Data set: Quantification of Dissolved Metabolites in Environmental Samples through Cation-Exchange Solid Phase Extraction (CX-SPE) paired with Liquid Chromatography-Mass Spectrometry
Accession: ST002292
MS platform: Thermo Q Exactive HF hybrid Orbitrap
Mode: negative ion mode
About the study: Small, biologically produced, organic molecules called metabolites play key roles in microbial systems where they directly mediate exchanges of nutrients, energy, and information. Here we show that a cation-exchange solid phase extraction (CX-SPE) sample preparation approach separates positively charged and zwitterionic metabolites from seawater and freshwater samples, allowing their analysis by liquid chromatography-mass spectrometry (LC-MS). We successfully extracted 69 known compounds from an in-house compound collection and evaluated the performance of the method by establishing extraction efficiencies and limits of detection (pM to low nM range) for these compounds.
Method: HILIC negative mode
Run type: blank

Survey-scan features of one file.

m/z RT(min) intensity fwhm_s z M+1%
131.034 0.06 6.6e4 5 - -
100.003 0.08 2.1e5 4 - -
76.003 0.08 2.0e5 3 - -
115.920 0.08 1.6e5 4 - -
98.955 0.08 1.3e5 4 - -
112.003 0.08 1.0e5 11 - -
126.030 0.08 9.6e4 9 - -
129.030 0.08 9.1e4 3 - -
109.999 0.08 5.5e4 4 - -
140.009 0.08 5.0e4 5 - -
83.000 0.09 1.2e5 3 - -
101.982 0.09 1.0e5 3 - -
139.937 0.13 2.8e5 5 - -
109.941 0.13 1.9e5 5 - -
118.926 0.13 1.9e5 7 - -
63.991 0.13 9.9e4 3 - -
129.018 0.13 7.1e4 7 - -
154.062 0.13 4.5e4 10 - -
99.925 0.14 2.6e5 6 - -
115.003 0.14 2.2e5 19 - -
165.019 0.14 1.4e5 11 - -
99.055 0.14 1.3e5 6 - -
103.003 0.14 7.1e4 6 - -
82.960 0.14 6.9e4 15 - -
308.049 0.14 6.2e4 5 - -
137.024 0.14 5.3e4 5 - -
135.044 0.14 4.6e4 4 - -
235.953 0.14 3.9e4 4 - -
127.039 0.14 3.7e4 6 - -
112.985 0.16 1.1e5 24 - -
61.017 0.18 2.0e5 6 - -
87.008 0.18 1.9e5 22 - -
95.975 0.18 1.0e5 78 - -
61.998 0.18 5.8e4 6 - -
339.905 0.18 4.2e4 4 - -
141.019 0.18 4.1e4 6 - -
113.060 0.19 4.7e4 10 - -
127.075 0.19 4.4e4 9 - -
205.073 0.19 4.2e4 8 - -
198.954 0.19 3.8e4 6 - -
215.010 0.23 5.3e4 10 - -
72.008 0.24 2.5e5 42 - -
96.008 0.24 2.1e5 13 - -
61.115 0.24 1.9e5 12 - -
212.018 0.24 1.9e5 18 - -
337.331 0.24 1.0e5 15 - -
162.959 0.24 8.2e4 35 - -
135.035 0.24 7.4e4 24 - -
135.970 0.24 4.3e4 10 - -
169.833 0.24 4.2e4 7 - -
129.091 0.26 9.2e4 84 - -
152.071 0.26 6.8e4 16 - -
63.961 0.26 6.7e4 6 - -
292.192 0.26 6.0e4 9 - -
174.041 0.26 4.4e4 6 - -
216.089 0.27 2.6e5 15 - -
146.035 0.27 2.4e5 11 - -
201.078 0.27 1.8e5 15 - -
111.019 0.27 1.8e5 15 - -
203.093 0.27 1.7e5 4 - -
158.072 0.27 1.6e5 16 - -
167.053 0.27 1.6e5 21 - -
151.062 0.27 1.5e5 17 - -
135.030 0.27 1.5e5 13 - -
137.035 0.27 1.4e5 14 - -
84.019 0.27 1.4e5 11 - -
228.089 0.27 1.3e5 19 - -
98.035 0.27 1.3e5 7 - -
122.071 0.27 1.2e5 12 - -
84.027 0.27 1.2e5 30 - -
110.071 0.27 1.1e5 22 - -
127.050 0.27 1.1e5 49 - -
212.876 0.27 1.1e5 6 - -
187.073 0.27 1.1e5 7 - -
191.057 0.27 1.1e5 13 - -
109.051 0.27 1.0e5 11 - -
138.030 0.27 9.9e4 13 - -
229.084 0.27 9.6e4 16 - -
93.045 0.27 9.5e4 13 - -
226.073 0.27 9.1e4 6 - -
197.083 0.27 8.8e4 17 - -
121.059 0.27 8.2e4 9 - -
240.100 0.27 7.7e4 13 - -
176.094 0.27 7.6e4 25 - -
207.088 0.27 7.5e4 16 - -
125.071 0.27 7.5e4 22 - -
193.073 0.27 7.4e4 28 - -
147.056 0.27 7.4e4 20 - -
239.113 0.27 6.5e4 34 - -
93.018 0.27 5.7e4 15 - -
312.172 0.27 5.6e4 9 - -
215.068 0.27 5.5e4 22 - -
220.084 0.27 5.2e4 18 - -
137.054 0.27 4.6e4 20 - -
192.077 0.27 4.0e4 9 - -
96.008 0.29 2.1e5 37 - -
199.073 0.29 1.7e5 15 - -
188.094 0.29 1.5e5 11 - -
61.027 0.29 9.5e4 25 - -
137.071 0.29 7.4e4 20 - -
